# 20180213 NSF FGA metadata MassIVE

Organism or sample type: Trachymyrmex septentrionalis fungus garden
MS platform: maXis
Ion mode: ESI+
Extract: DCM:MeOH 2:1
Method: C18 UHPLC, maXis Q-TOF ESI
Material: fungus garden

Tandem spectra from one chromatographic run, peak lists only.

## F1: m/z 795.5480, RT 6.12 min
  795.5372|10000
  420.9811|1064
  268.9655|1036
  695.1652|901
  225.1370|863
  719.2101|853
  711.9095|834
  324.0561|825
  273.1598|806
  731.9352|796
  288.8500|739
  376.2414|729
  445.2878|729
  368.1186|690
  400.9530|671
  431.2639|662
  538.0497|652
  729.0032|652
  416.9601|642
  589.6046|633
  712.0088|633
  709.9239|614
  396.2179|594
  467.1986|585
  713.1104|575
  362.2334|566
  398.9165|556
  695.8560|556

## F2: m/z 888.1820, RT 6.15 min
  267.1530|10000
  644.0100|5088
  268.1547|1396
  834.1461|1301
  316.2112|1278
  580.9858|1065
  566.4973|1041
  415.2132|982
  363.0180|970
  645.0170|959
  184.0237|887
  548.3434|852
  561.4335|840
  434.1174|817
  736.1312|817
  131.0490|781
  540.2213|781
  356.2114|769
  577.5864|757
  181.0961|710
  350.9808|674
  766.8021|663
  563.5063|651
  747.1047|639
  269.1593|627
  573.9237|627
  393.1940|604
  844.9905|604

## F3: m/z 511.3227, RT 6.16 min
  267.1559|10000
  197.0008|2659
  268.1644|2097
  105.0681|1953
  443.2135|1428
  286.0952|1284
  131.0195|1266
  386.2935|1266
  380.9922|1212
  126.9665|1157
  179.0005|1103
  191.1206|1085
  374.9826|1067
  477.0104|1067
  205.8859|1013
  367.0022|958
  369.2406|868
  223.8421|742
  432.1219|506

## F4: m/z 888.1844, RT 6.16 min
  267.1574|10000
  644.0069|6309
  268.1617|4158
  486.2033|1774
  505.2667|1511
  517.1973|1439
  335.1197|1425
  507.1409|1410
  721.2014|1294
  645.0084|1265
  100.1109|1133
  429.8878|1061
  373.1969|1032
  663.6433|1003
  608.0185|959
  268.2034|930
  630.7189|930
  204.8847|916
  610.9305|901
  325.1416|887
  524.2617|887
  622.0455|858
  304.1331|843
  400.7450|843
  478.9877|843
  561.4855|814
  851.2020|814
  233.2281|800

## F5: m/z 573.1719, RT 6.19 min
  100.1100|10000
  349.0418|8995
  382.0816|8995
  178.1248|7434
  346.9455|7434
  533.3628|7434
  461.2082|7066
  536.3304|6425
  461.9493|6057
  251.1234|5967
  445.3390|5873
  439.2574|5689
  569.3099|5599
  490.0077|5142
  361.1885|4774
  528.4046|4314
  233.0776|3946
  398.7158|3396
  483.2815|3304
  402.9740|3212

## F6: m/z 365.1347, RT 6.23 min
  365.1300|10000
  284.2850|1803
  341.2307|1688
  185.0934|1416
  188.9151|1288
  228.8753|1273
  294.0403|1159
  240.9592|1144
  145.0988|1116
  272.1449|958
  278.0876|944
  178.8816|930
  210.1152|930
  359.2455|930
  163.0755|829
  224.9361|829
  347.9663|787
  341.7249|572
  316.1865|544

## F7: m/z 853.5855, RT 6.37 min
  853.5885|10000
  227.1188|473
  386.9975|404
  117.0937|400
  365.1371|390
  231.1137|381
  265.2460|367
  363.2096|358
  675.1549|358
  597.2682|354
  239.2331|349
  594.0522|349
  248.0020|345
  418.2740|345
  576.8658|345
  684.6165|340
  421.2345|326
  832.6041|312
  448.2023|303
  367.1438|299
  764.3873|299
  773.1154|285
  304.8501|280
  306.2083|271
  234.1790|266
  768.9998|257
  851.5062|253
  349.0148|244

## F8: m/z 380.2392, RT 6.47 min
  380.2347|10000
  268.1152|2371
  198.9031|1356
  117.9941|1267
  189.0848|1216
  240.1372|1179
  178.1578|1166
  251.7197|1128
  324.1870|1052
  193.1019|1039
  337.2175|989
  285.0708|963
  268.1639|887
  281.1443|849
  291.0594|849
  337.1507|849
  373.9582|723
  352.3088|697
  359.2356|444
  268.2378|431

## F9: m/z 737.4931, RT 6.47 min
  380.2399|10000
  381.2484|1570
  380.1742|1082
  383.4225|974
  554.3762|844
  300.9406|812
  545.3892|801
  387.0336|768
  363.2031|757
  171.1145|693
  302.0947|682
  567.1495|660
  484.1732|649
  233.1268|627
  268.1115|617
  216.9473|606
  589.4116|584
  716.9903|584
  382.2512|574
  622.3091|574
  381.1848|563
  678.3550|563
  662.1838|552
  722.2943|552
  285.0898|509
  429.0665|509
  616.3060|509
  501.7896|498

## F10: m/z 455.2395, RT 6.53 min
  455.2387|10000
  145.1011|1109
  326.1606|1021
  182.0803|914
  183.0883|905
  129.0445|875
  349.2382|837
  397.2880|759
  273.1407|701
  115.9623|691
  271.1437|662
  353.8723|642
  297.8283|593
  164.0728|496
  409.2279|496
  302.1117|438
  355.1638|418
  210.0767|409
  199.1037|389
  233.0539|331

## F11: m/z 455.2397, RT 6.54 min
  455.2415|10000
  355.8516|931
  201.0040|825
  172.1113|816
  182.0659|798
  136.0709|781
  152.0707|728
  199.0916|701
  147.0645|683
  157.0630|683
  157.0873|657
  235.1324|657
  311.1773|603
  419.1736|603
  429.2920|603
  260.8144|586
  338.0977|586
  391.9691|586
  191.1747|577
  230.1435|533
  244.8626|515
  394.2344|515
  331.2098|453
  317.0912|435
  268.1115|426
  245.9228|381
  331.1629|311
  434.3614|284

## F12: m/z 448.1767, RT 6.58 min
  448.1764|10000
  404.1856|4404
  406.1830|2102
  405.1811|1558
  111.0376|1434
  168.0809|1312
  105.0637|1124
  157.0107|1046
  245.9995|990
  253.0809|979
  445.2462|956
  437.0547|923
  401.2140|912
  138.9866|901
  387.1379|901
  278.0666|868
  129.0355|856
  367.2575|834
  283.1703|756
  265.0240|734
  268.0729|679
  269.1447|679
  292.0857|645
  175.1334|612
  331.1566|601
  149.1314|534
  333.8454|500
  232.0238|490

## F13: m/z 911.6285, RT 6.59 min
  911.6326|10000
  348.9693|402
  445.7207|372
  850.7986|351
  195.1256|309
  449.1777|301
  293.1694|293
  367.1819|289
  583.1928|289
  890.6438|289
  291.2261|280
  385.0482|276
  397.1543|272
  765.9365|272
  889.5026|259
  564.9882|255
  144.0897|247
  589.5314|247
  486.2365|243
  534.7982|243
  796.3206|238
  627.6657|217
  249.7639|213
  485.1421|213
  589.5037|209
  715.9514|205
  853.8705|201
  822.2979|197

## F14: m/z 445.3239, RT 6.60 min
  404.1845|10000
  155.0188|5381
  272.0577|5112
  228.0655|4324
  443.3288|3416
  382.1977|3342
  158.1032|2703
  159.0742|2678
  274.0510|2605
  236.1237|2581
  303.1850|2507
  208.1492|2211
  115.0869|2186
  184.0897|2186
  219.1736|2137
  197.0189|2113
  421.1730|2113
  412.2680|2040
  127.1419|1965
  117.0898|1941
  193.0569|1818
  401.6739|1720
  205.1734|1696
  310.8289|1696
  355.2123|1647
  155.0704|1425
  165.0860|1425
  189.0772|1400

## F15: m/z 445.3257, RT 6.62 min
  404.1921|10000
  382.1953|5615
  155.0162|5000
  127.1483|2952
  117.0928|2299
  167.9894|2242
  255.1740|2075
  443.3342|1769
  100.1050|1658
  156.0667|1532
  267.0195|1476
  119.0615|1449
  399.2337|1421
  154.9825|1226
  272.9250|1184
  427.3520|1142
  379.1043|1115
  384.1862|1115
  242.2000|1100
  210.0538|1058
  438.1873|1031
  443.1261|1003
  229.0499|989
  400.2251|989
  169.0761|947
  133.0980|933
  272.1196|905
  284.0675|850

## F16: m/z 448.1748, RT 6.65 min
  448.1717|10000
  173.1303|6592
  404.1805|3589
  185.1288|1787
  405.1865|818
  255.2107|754
  191.1376|568
  174.1364|529
  300.0459|514
  95.0832|504
  163.0165|446
  334.0700|446
  446.2614|441
  136.1150|436
  394.0897|416
  184.0861|411
  163.1141|406
  115.0553|397
  131.0820|397
  212.0779|397
  234.0509|397
  115.0710|382
  186.1328|377
  159.1126|372
  391.2494|372
  151.9763|352
  327.2389|348
  381.1788|348

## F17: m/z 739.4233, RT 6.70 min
  739.4313|10000
  639.3315|370
  449.1978|357
  317.2016|329
  482.2916|319
  177.1105|298
  313.1597|291
  211.0763|287
  677.3570|270
  473.0695|267
  729.0299|263
  214.0704|256
  396.9786|253
  431.1863|253
  434.2295|242
  264.1307|239
  394.2169|235
  311.2550|229
  643.3770|225
  725.4765|222
  293.0792|218
  357.1880|215
  144.1517|197
  377.1524|197
  421.1741|194
  679.2465|190
  580.3454|184
  676.3358|184

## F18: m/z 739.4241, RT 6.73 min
  739.4187|10000
  737.5098|1583
  360.2019|1278
  322.2195|1018
  737.3721|961
  407.2019|939
  443.2674|939
  441.0964|803
  438.7435|781
  209.1171|769
  494.3088|769
  285.2493|758
  630.1979|758
  246.8694|746
  284.2665|735
  298.0942|724
  477.2234|713
  495.2543|701
  458.2101|690
  475.1448|679
  421.2727|656
  450.1562|645
  609.0728|645
  357.0118|634
  446.8279|622
  199.1049|600
  681.3798|600
  656.2009|577

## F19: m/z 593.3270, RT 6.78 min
  593.3268|10000
  418.8529|521
  227.0400|448
  381.8941|412
  278.2274|394
  363.0906|376
  399.1071|344
  117.0772|340
  284.2657|312
  283.2608|294
  429.3517|294
  251.0344|290
  251.0767|290
  311.2503|285
  479.2523|285
  181.1635|276
  169.1008|272
  485.2945|258
  255.9274|253
  426.1643|235
  540.3922|235
  403.2545|231
  308.0609|226
  377.3546|226
  292.2253|190
  535.3080|186
  512.9880|158
  555.6123|154

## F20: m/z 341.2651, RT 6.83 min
  191.1413|10000
  341.2676|4202
  192.1454|3044
  325.2251|906
  175.1114|858
  288.0780|673
  97.0572|644
  202.0056|560
  185.0209|512
  326.2139|465
  149.0952|459
  190.8432|459
  159.9565|453
  206.0597|453
  116.0008|411

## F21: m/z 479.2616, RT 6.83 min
  479.2661|10000
  318.1600|5068
  157.0695|3213
  156.0589|2485
  409.3215|2181
  367.1411|1980
  201.0916|1959
  395.1571|1838
  350.1667|1798
  203.0732|1737
  101.0382|1677
  336.1984|1677
  238.0730|1495
  185.1281|1455
  379.1604|1434
  176.0797|1414
  385.2419|1394
  426.1954|1373
  358.8250|1354
  362.2009|1313
  183.0772|1293
  317.8646|1293
  236.1016|1273
  419.2356|1273
  197.0121|1232
  392.1472|1232
  190.0488|1212
  425.1409|1212

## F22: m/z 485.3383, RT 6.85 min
  389.2500|10000
  447.3013|8159
  312.1838|4270
  158.1322|4062
  109.1003|4028
  313.1937|3818
  176.1266|3645
  317.9920|3472
  483.2741|3333
  108.0839|2986
  255.2032|2986
  301.2141|2847
  201.1594|2812
  391.2444|2673
  210.1106|2639
  185.1108|2466
  407.1897|2430
  368.8433|2396
  117.0895|2361
  225.0791|2222
  371.2365|2188
  230.1424|2153
  349.2559|2153
  271.1978|2084
  314.2029|2014
  332.2367|2014
  406.2309|2014
  210.0703|1979

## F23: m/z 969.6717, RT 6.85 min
  969.6708|10000
  791.3906|579
  357.9254|542
  485.2059|468
  273.2137|441
  352.3412|409
  405.1560|381
  305.1137|358
  479.2954|340
  117.0854|331
  376.2134|331
  604.2887|308
  757.2443|303
  241.1551|299
  621.9783|299
  642.9395|299
  673.3196|294
  824.4669|294
  177.0887|285
  866.8261|280
  415.0801|271
  503.1205|239
  547.3768|239
  333.7786|234
  909.4487|234
  579.3107|225
  922.0176|225
  290.2088|220

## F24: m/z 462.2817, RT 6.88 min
  462.2873|10000
  181.1207|4382
  208.1258|3835
  403.2572|2874
  290.1315|2418
  350.1754|2310
  290.0868|2218
  134.0754|1946
  291.1383|1801
  163.0566|1764
  291.1564|1764
  139.0747|1672
  121.0612|1582
  252.0823|1527
  107.0916|1509
  123.0397|1509
  167.9920|1490
  196.0964|1490
  369.2562|1472
  402.2479|1472
  217.0686|1455
  177.0197|1418
  191.1266|1382
  127.0734|1292
  227.1420|1237
  288.1201|1182
  289.1284|1164
  125.0161|1146

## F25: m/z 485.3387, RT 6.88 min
  447.2900|10000
  211.1200|9536
  133.0854|9365
  389.2432|7686
  194.0465|5664
  205.0122|5605
  227.1383|5605
  163.9928|4912
  167.9779|4683
  274.0923|4509
  382.2625|4451
  304.0897|4392
  363.2701|4277
  398.1486|4277
  154.0454|3931
  282.9715|3931
  342.7182|3931
  376.2560|3931
  136.1141|3872
  348.1971|3757
  320.2595|3699
  276.1617|3643
  182.1154|3584
  251.1225|3525
  331.1894|3469
  296.1525|3179
  433.1759|3123
  466.2169|3005

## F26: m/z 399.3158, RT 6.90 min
  357.1371|10000
  315.1526|6405
  358.1556|5989
  115.9586|5254
  173.1282|4655
  341.1878|4655
  123.1127|4607
  299.1349|4516
  205.0831|4379
  185.9954|4239
  228.0768|4194
  375.1625|4148
  238.0688|3872
  359.1958|3778
  168.0699|3547
  209.0303|3547
  373.9627|3547
  228.9969|3410
  234.1130|3410
  341.2226|3319
  343.2063|3319
  191.0561|3134
  191.9615|3040
  206.0425|3040
  376.0040|3040
  285.1124|2994
  397.2307|2811
  235.9065|2719

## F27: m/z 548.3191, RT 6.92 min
  548.3203|10000
  488.3030|6021
  234.1436|4497
  204.1345|1688
  252.1552|1594
  188.1441|1393
  207.1358|1287
  98.0986|1276
  384.1290|1169
  255.1080|1145
  311.2417|1145
  428.2827|1133
  231.2071|1122
  240.2289|1122
  189.1478|1016
  316.1385|1016
  487.1018|980
  546.4936|968
  374.1599|873
  485.0526|873
  341.1827|838
  376.1823|838
  269.0340|803
  461.2847|791
  463.8164|791
  319.1028|779
  355.2817|767
  405.3493|767

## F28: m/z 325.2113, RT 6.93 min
  325.2075|10000
  240.8692|8867
  186.2196|7446
  283.1620|6665
  184.2060|6455
  136.9157|5957
  161.0578|5889
  244.1125|5601
  203.0589|5249
  199.0868|5034
  161.0003|4680
  308.2554|4680
  280.2083|4255
  214.0783|3333
  202.1327|2057

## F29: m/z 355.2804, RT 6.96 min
  355.2800|10000
  249.2748|711
  215.1782|703
  271.9533|703
  197.1674|687
  211.0869|678
  285.2607|612
  241.1241|562
  265.0800|546
  249.8881|521
  332.2999|521
  185.0919|513
  294.1010|504
  196.8959|496
  313.2881|488
  147.0814|480
  322.1244|414
  311.3665|397
  295.2780|381
  300.0449|306

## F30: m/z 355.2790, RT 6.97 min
  355.2832|10000
  99.0592|1494
  199.0776|1316
  131.0870|1063
  204.1266|1013
  303.2724|898
  182.1147|848
  298.1803|785
  289.9856|772
  117.0682|734
  141.1570|721
  133.0646|709
  337.3362|582
  335.1579|557

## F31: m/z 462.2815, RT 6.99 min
  462.2784|10000
  402.2556|6636
  190.1201|3340
  208.1261|1710
  350.1460|1539
  342.2455|1379
  211.1471|1323
  291.1346|1289
  106.0614|1266
  165.0820|1220
  224.1318|1129
  163.1272|1106
  164.1403|1083
  347.1967|1083
  403.2598|1049
  107.0469|1015
  218.1441|1015
  180.1302|1003
  167.9885|958
  148.1102|912
  227.1469|889
  135.1123|867
  460.3060|821
  191.1128|798
  210.1188|764
  148.0938|753
  217.1543|753
  350.1781|753

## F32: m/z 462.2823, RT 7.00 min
  462.2837|10000
  341.1748|3250
  209.1167|2954
  402.2704|2717
  208.1346|2378
  226.1415|2378
  350.1609|2126
  110.0652|1625
  111.0401|1566
  113.0559|1536
  170.0928|1433
  163.1066|1359
  175.1050|1256
  165.9728|1241
  145.0976|1226
  162.1297|1226
  153.1217|1211
  291.1284|1152
  176.9645|1122
  348.1945|1108
  166.9397|1078
  163.1310|1063
  351.1552|1063
  119.0769|1034
  162.1881|1019
  190.1137|1019
  459.3675|1019
  164.1398|1005

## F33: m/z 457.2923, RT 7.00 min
  457.2860|10000
  181.1448|1449
  148.1192|1406
  134.1005|1392
  309.1421|1392
  179.1050|1318
  341.1671|1290
  191.1177|1246
  121.0868|1232
  209.1265|1232
  254.9532|1116
  422.2268|1029
  163.1142|1000
  208.1362|1000
  187.1504|971
  395.2595|942
  357.1552|884
  248.1619|870
  270.1316|855
  286.2009|840
  285.1863|826
  236.1327|812
  340.1870|797
  359.1892|768
  262.1604|754
  455.1720|710
  147.0800|609
  313.1376|609

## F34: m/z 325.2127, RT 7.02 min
  325.2161|10000
  191.1799|1576
  315.2373|1390
  213.1073|1339
  285.1572|1204
  292.2180|1204
  187.2278|1152
  298.3095|1000
  150.0306|864
  301.1659|779

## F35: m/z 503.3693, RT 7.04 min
  133.0983|10000
  149.0931|7222
  101.0645|5522
  147.0775|5054
  153.0863|4622
  101.0954|4224
  129.0874|4116
  157.1206|4006
  99.0746|3899
  233.1886|3682
  171.1017|3574
  133.0818|3501
  108.0838|3320
  115.0719|2996
  117.0902|2961
  259.1310|2671
  360.1973|2671
  233.1685|2600
  123.1142|2563
  263.1602|2563
  175.1318|2527
  150.0979|2491
  318.1314|2418
  132.8519|2383
  205.1157|2346
  424.9730|2274
  149.0641|2130
  227.0411|2130

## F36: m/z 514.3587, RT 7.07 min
  389.2496|10000
  447.2921|6714
  117.0884|5649
  390.2542|2817
  313.1890|2307
  371.2432|2238
  233.1714|2196
  503.3194|2155
  505.3497|2155
  157.1174|1947
  506.3432|1879
  331.1891|1643
  158.1228|1422
  387.2372|1381
  511.8016|1312
  308.1130|1299
  253.1256|1243
  285.1740|1243
  332.2214|1202
  255.1635|1174
  478.1132|1160
  175.1004|1091
  175.1573|1091
  429.2833|1077
  159.1344|1050
  231.1517|1050
  175.1280|994
  448.2923|967

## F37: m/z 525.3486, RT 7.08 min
  525.3491|10000
  389.2509|714
  522.8541|635
  313.1968|512
  164.9184|366
  331.2116|332
  274.1717|307
  175.1391|298
  224.1425|295
  495.0580|264
  320.8068|250
  157.1183|242
  332.2086|239
  239.0985|236
  238.8414|231
  446.1784|231
  523.2275|225
  178.8716|214
  479.1945|211
  192.1351|208
  211.0940|208
  522.3560|202
  349.2100|200
  371.2449|194
  188.1493|191
  313.2323|191
  390.3081|188
  441.3323|186

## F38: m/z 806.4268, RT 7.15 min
  806.4227|10000
  312.1965|2754
  354.2000|1884
  507.2723|1675
  266.1815|1659
  390.2263|1626
  569.3093|1578
  294.1793|1562
  239.1246|1465
  330.2317|1465
  284.1980|1433
  626.3450|1384
  315.0161|1368
  571.3463|1353
  239.2314|1224
  746.3687|1208
  458.2396|1191
  504.3362|1176
  574.2611|1176
  663.4734|1160
  201.1604|1127
  496.3095|1111
  719.4280|1079
  789.0055|1079
  354.3197|1047
  510.2851|1031
  227.0893|1014
  789.3889|1014

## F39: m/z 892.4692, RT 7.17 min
  892.4608|10000
  320.2044|2095
  292.1922|2081
  833.4644|1564
  204.0841|1383
  832.4683|1383
  356.2184|1327
  507.2663|1312
  720.3033|1271
  161.0153|1243
  243.1219|1187
  130.9794|1145
  254.1835|1145
  256.2104|1089
  459.2645|1075
  384.1928|1047
  411.1849|1047
  605.3180|1006
  319.1619|964
  312.1993|950
  657.2474|950
  171.1155|936
  265.9364|922
  300.8101|922
  379.1703|908
  489.1042|908
  327.2869|894
  561.6096|894

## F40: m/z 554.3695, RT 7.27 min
  554.3732|10000
  447.2966|589
  389.2556|385
  331.2227|335
  157.1295|271
  370.1674|268
  505.3457|266
  448.2922|256
  308.1872|221
  343.2062|218
  343.1690|216
  448.3297|216
  507.3352|216
  472.0032|214
  197.1108|211
  167.9865|206
  361.1492|204
  256.1671|195
  203.1045|192
  227.0425|192
  306.2074|190
  232.1710|188
  377.1564|180
  493.3603|178
  321.1857|173
  227.0887|171
  357.2420|168
  513.6244|168

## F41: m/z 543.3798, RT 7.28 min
  389.2457|10000
  505.3298|8306
  331.2084|5308
  313.1943|4707
  447.3014|4355
  506.3373|3743
  503.3174|3013
  117.0879|2908
  390.2640|2139
  448.3022|2086
  175.1290|1774
  372.2509|1655
  332.2091|1643
  233.1746|1630
  255.1624|1616
  234.1684|1499
  261.1432|1487
  390.2234|1368
  197.0878|1329
  292.2069|1278
  157.1059|1251
  449.2933|1251
  387.2366|1226
  488.3364|1174
  313.1630|1147
  429.2407|1134
  249.8454|1121
  469.3066|1095

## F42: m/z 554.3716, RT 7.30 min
  554.3749|10000
  447.2954|653
  389.2521|418
  495.2868|398
  497.2808|335
  505.3295|331
  340.3220|291
  233.1715|267
  203.1086|262
  102.0658|253
  313.1947|240
  284.2818|229
  205.1128|215
  227.0870|215
  497.3240|215
  449.3076|213
  381.2617|211
  269.2619|209
  117.0842|204
  341.3271|202
  516.5373|193
  331.2033|191
  242.1609|182
  196.8634|178
  173.0644|175
  389.2181|175
  176.1388|164
  201.1125|158

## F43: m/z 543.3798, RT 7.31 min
  447.2904|10000
  505.3308|8569
  389.2553|7358
  117.0882|4312
  313.1971|4097
  371.2361|3760
  331.2132|2722
  429.2815|2264
  233.1705|2156
  445.2711|1954
  506.3446|1887
  503.3146|1711
  390.2455|1698
  255.1567|1644
  157.1256|1388
  314.2006|1321
  349.2620|1307
  227.9464|1294
  505.3788|1294
  176.1322|1267
  347.8625|1199
  488.3145|1186
  368.2239|1119
  159.1339|1051
  181.0935|1051
  291.2080|1038
  504.3185|930
  446.4823|889

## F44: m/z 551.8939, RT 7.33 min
  133.0864|10000
  447.2937|7163
  339.2074|6709
  390.2628|6709
  506.3325|6191
  497.2954|5356
  250.1420|5161
  315.2197|5161
  389.2407|5098
  167.0718|4902
  378.2946|4839
  448.2986|4775
  505.3413|4580
  446.7903|4258
  429.2647|3999
  371.2277|3806
  320.0581|3613
  311.2823|3547
  549.3140|3547
  550.2576|3420
  233.1731|3354
  428.9670|3225
  489.1685|3225
  492.3493|3096
  354.2808|2903
  546.3615|2839
  234.0249|2710
  373.3982|2581

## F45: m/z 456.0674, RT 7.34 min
  289.0797|10000
  207.0040|7451
  272.0536|4065
  180.9951|3105
  179.9915|2322
  208.0087|1919
  290.0857|1670
  255.1036|1633
  136.0191|1326
  291.0768|1201
  176.0380|1033
  181.9879|981
  273.0583|952
  154.0638|872
  256.0964|828
  186.0401|762
  192.9920|754
  105.0692|740
  191.9906|725
  257.1170|718
  182.0056|703
  192.0041|688
  228.0789|688
  174.0258|659
  208.9990|645
  180.0253|630
  418.2209|630
  256.0128|601

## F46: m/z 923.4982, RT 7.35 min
  923.4999|10000
  670.6765|265
  483.8215|259
  644.0020|239
  304.2621|231
  367.9461|231
  691.3533|204
  393.3216|181
  265.1241|167
  428.6688|167
  590.8299|157
  832.8019|157
  520.2041|152
  845.3223|150
  919.5336|135
  679.7887|133
  536.2268|130
  838.5247|130
  348.9999|128
  335.2422|126
  341.1924|126
  322.8900|124
  617.5020|120
  610.0671|117
  590.1788|113
  767.4542|113
  660.2711|109
  401.2029|104

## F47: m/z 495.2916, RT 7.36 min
  185.0790|10000
  495.2977|3391
  167.0713|2944
  435.2597|1931
  186.0788|1840
  234.1267|1537
  239.1397|1420
  147.0436|1354
  241.1383|1327
  231.1053|1261
  121.0652|1117
  156.9781|1117
  189.1501|1025
  492.7546|1012
  299.1636|999
  417.1430|986
  426.1372|986
  239.1196|907
  151.1255|894
  236.0492|894
  139.0762|867
  211.0964|867
  320.1191|867
  381.1504|867
  379.1974|854
  436.2872|841
  439.2177|775
  223.1111|762

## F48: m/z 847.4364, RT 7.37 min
  847.4277|10000
  606.1934|868
  299.2634|717
  241.1179|709
  212.0850|682
  216.1312|673
  614.3521|656
  213.1284|620
  549.2646|585
  696.8223|585
  475.1706|567
  295.0723|549
  536.3235|549
  556.2421|540
  576.3313|540
  788.8647|496
  536.4622|487
  750.6973|478
  423.0670|443
  183.0576|425
  251.1124|381
  757.5300|381
  788.3350|381
  651.1594|372
  732.4116|372
  535.2967|354
  348.9834|310
  466.8442|310

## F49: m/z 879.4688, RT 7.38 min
  879.4791|10000
  149.0929|1126
  274.9616|1070
  161.0872|1037
  239.2348|1003
  876.5770|981
  208.0776|970
  562.3885|959
  219.1797|914
  524.9811|858
  636.4933|847
  209.9206|825
  449.2139|792
  263.1753|781
  378.7190|781
  314.2790|769
  177.0907|747
  404.1685|736
  742.6866|724
  705.9871|714
  452.2520|703
  251.1887|691
  474.0873|680
  374.0828|624
  843.5833|580
  843.4922|569
  337.7827|558
  496.2863|558

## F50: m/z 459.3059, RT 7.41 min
  459.3021|10000
  266.1534|1005
  156.1332|908
  296.2159|908
  358.2356|840
  182.0165|802
  271.0869|754
  439.1793|734
  231.1648|724
  252.0098|715
  145.0943|696
  189.1707|696
  137.0086|667
  379.1022|648
  180.8897|609
  250.9389|570
  287.1481|531
  343.2347|522
  351.2990|512
  457.3621|512
  421.0530|493
  378.3119|483
  457.3345|464
  433.0507|454
  357.2529|415
  333.2357|386
  370.9573|377
  442.3282|377

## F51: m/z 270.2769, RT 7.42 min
  270.2759|10000
  123.0937|1641
  95.0822|1488
  158.1618|1294
  116.1042|1127
  115.0216|1043
  109.1026|1015
  111.0416|918
  200.1976|918
  169.0999|793
  213.1609|779
  163.1085|723
  180.1745|556
  233.0022|473
  185.0718|376
